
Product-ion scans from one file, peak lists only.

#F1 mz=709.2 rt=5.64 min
51.5, int 26
56.1, int 22
131.0, int 35
213.1, int 21
243.1, int 58
285.1, int 80
287.1, int 23
297.1, int 199
315.1, int 39
339.1, int 20
357.1, int 73
445.1, int 96
463.1, int 1000
487.1, int 55
505.1, int 946
709.2, int 20

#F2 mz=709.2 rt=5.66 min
56.1, int 26
131.0, int 23
243.1, int 28
285.1, int 70
297.1, int 175
304.3, int 29
315.1, int 30
355.2, int 22
357.1, int 59
445.1, int 100
463.1, int 985
487.1, int 76
505.1, int 1000
505.2, int 35

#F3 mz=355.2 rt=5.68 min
52.5, int 563
54.1, int 621
57.9, int 632
81.1, int 867
90.1, int 798
98.8, int 654
122.5, int 780
206.2, int 694
219.2, int 796
304.3, int 1000

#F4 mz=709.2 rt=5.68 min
81.0, int 836
95.4, int 829
129.2, int 883
220.1, int 963
248.6, int 804
384.7, int 1000
460.0, int 882
511.6, int 842
573.2, int 921
675.4, int 881

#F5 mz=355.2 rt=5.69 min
53.1, int 20
66.2, int 18
73.5, int 19
73.9, int 16
88.3, int 20
96.6, int 20
107.7, int 18
164.4, int 18
208.2, int 18
304.2, int 31
337.2, int 35
355.2, int 1000

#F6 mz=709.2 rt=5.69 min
58.5, int 34
60.6, int 37
61.4, int 34
105.4, int 38
115.5, int 40
127.7, int 38
136.8, int 39
166.5, int 38
220.1, int 57
285.1, int 73
297.1, int 76
357.1, int 51
359.2, int 70
377.2, int 720
408.2, int 50
445.1, int 66
463.1, int 586
475.8, int 43
505.1, int 1000

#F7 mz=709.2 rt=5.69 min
57.2, int 434
63.0, int 702
65.4, int 466
80.3, int 532
86.1, int 551
97.3, int 506
143.0, int 712
264.7, int 456
377.2, int 1000
527.0, int 485

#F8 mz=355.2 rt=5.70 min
60.3, int 28
73.7, int 28
77.6, int 28
128.9, int 32
136.5, int 30
154.5, int 28
193.0, int 28
216.5, int 54
216.5, int 60
304.3, int 33
308.9, int 41
337.2, int 36
355.2, int 1000
355.2, int 41

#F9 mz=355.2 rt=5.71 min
55.8, int 650
59.1, int 699
61.8, int 593
67.1, int 682
83.4, int 833
86.0, int 663
94.6, int 593
101.0, int 713
104.0, int 630
116.0, int 720
171.2, int 642
218.9, int 975
220.1, int 1000
259.8, int 716

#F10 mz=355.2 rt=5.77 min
63.9, int 267
64.7, int 258
74.8, int 242
77.7, int 238
86.9, int 261
86.9, int 235
87.5, int 293
191.6, int 316
218.9, int 1000
220.1, int 339
338.6, int 252

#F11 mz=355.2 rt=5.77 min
83.0, int 8
120.0, int 41
216.5, int 41
245.0, int 8
308.9, int 10
355.2, int 1000

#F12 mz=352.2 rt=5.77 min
55.5, int 59
76.9, int 44
95.9, int 51
102.1, int 51
102.7, int 53
185.1, int 724
220.1, int 70
224.8, int 56
286.1, int 50
295.1, int 57
352.2, int 1000

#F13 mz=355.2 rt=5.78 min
62.1, int 74
63.5, int 73
120.0, int 518
180.7, int 84
197.0, int 85
218.9, int 114
220.1, int 83
306.9, int 90
355.2, int 1000

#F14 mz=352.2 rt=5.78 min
54.2, int 472
64.2, int 529
67.3, int 520
67.6, int 473
68.5, int 573
74.9, int 603
173.0, int 596
185.1, int 1000
220.1, int 923
252.6, int 627
302.9, int 675
317.7, int 591
330.5, int 619

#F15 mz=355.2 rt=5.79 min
120.0, int 52
188.1, int 12
189.1, int 9
213.2, int 5
216.6, int 24
308.9, int 9
355.2, int 1000

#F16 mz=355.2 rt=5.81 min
50.8, int 14
54.8, int 12
55.9, int 12
73.3, int 15
96.7, int 13
120.0, int 54
187.6, int 15
216.5, int 26
216.6, int 30
308.9, int 18
355.2, int 1000

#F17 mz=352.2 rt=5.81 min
50.3, int 394
58.4, int 384
65.3, int 485
66.3, int 428
72.1, int 753
118.1, int 663
125.1, int 486
145.2, int 509
157.9, int 504
185.1, int 941
220.1, int 431
266.0, int 549
352.2, int 1000

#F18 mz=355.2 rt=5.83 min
53.0, int 82
65.6, int 79
69.8, int 92
78.6, int 88
97.3, int 77
178.8, int 76
182.0, int 102
216.5, int 322
308.9, int 86
355.2, int 1000

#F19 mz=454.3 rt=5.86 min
60.0, int 33
75.8, int 21
106.1, int 25
110.0, int 102
128.0, int 1000
137.8, int 23
183.1, int 327
197.1, int 422
198.1, int 28
211.1, int 30
220.1, int 40
262.1, int 167
266.1, int 38
276.2, int 152
280.2, int 593
294.2, int 335
326.4, int 23
367.2, int 745
392.3, int 51
436.3, int 199
454.3, int 271

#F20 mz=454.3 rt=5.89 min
50.5, int 20
106.6, int 10
123.3, int 11
128.0, int 128
183.1, int 98
197.1, int 111
211.1, int 10
215.6, int 23
215.6, int 33
223.1, int 10
248.1, int 12
262.1, int 71
266.1, int 21
276.2, int 49
280.2, int 450
294.2, int 319
349.2, int 24
367.2, int 443
392.3, int 60
436.3, int 291
454.3, int 1000

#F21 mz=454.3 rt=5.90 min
81.1, int 26
81.5, int 23
102.8, int 26
128.0, int 99
183.1, int 51
193.9, int 25
197.1, int 157
197.9, int 28
215.6, int 49
215.6, int 131
262.1, int 110
266.1, int 28
276.2, int 54
280.2, int 413
282.2, int 29
294.2, int 322
349.2, int 25
367.2, int 423
392.3, int 34
436.3, int 305
454.2, int 52
454.3, int 1000

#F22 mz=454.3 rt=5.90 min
53.2, int 640
79.0, int 601
107.5, int 501
120.1, int 593
128.0, int 1000
140.7, int 511
141.1, int 635
167.3, int 601
287.1, int 517
294.2, int 565
310.7, int 514
367.2, int 575

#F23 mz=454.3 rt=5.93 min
55.9, int 566
57.5, int 608
63.4, int 648
94.8, int 587
104.1, int 676
165.1, int 662
176.5, int 600
220.1, int 842
223.4, int 721
261.8, int 638
280.1, int 1000

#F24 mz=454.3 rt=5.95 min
50.2, int 70
52.2, int 86
215.6, int 325
280.2, int 369
294.2, int 386
304.3, int 97
367.2, int 396
424.9, int 75
436.3, int 170
454.3, int 1000
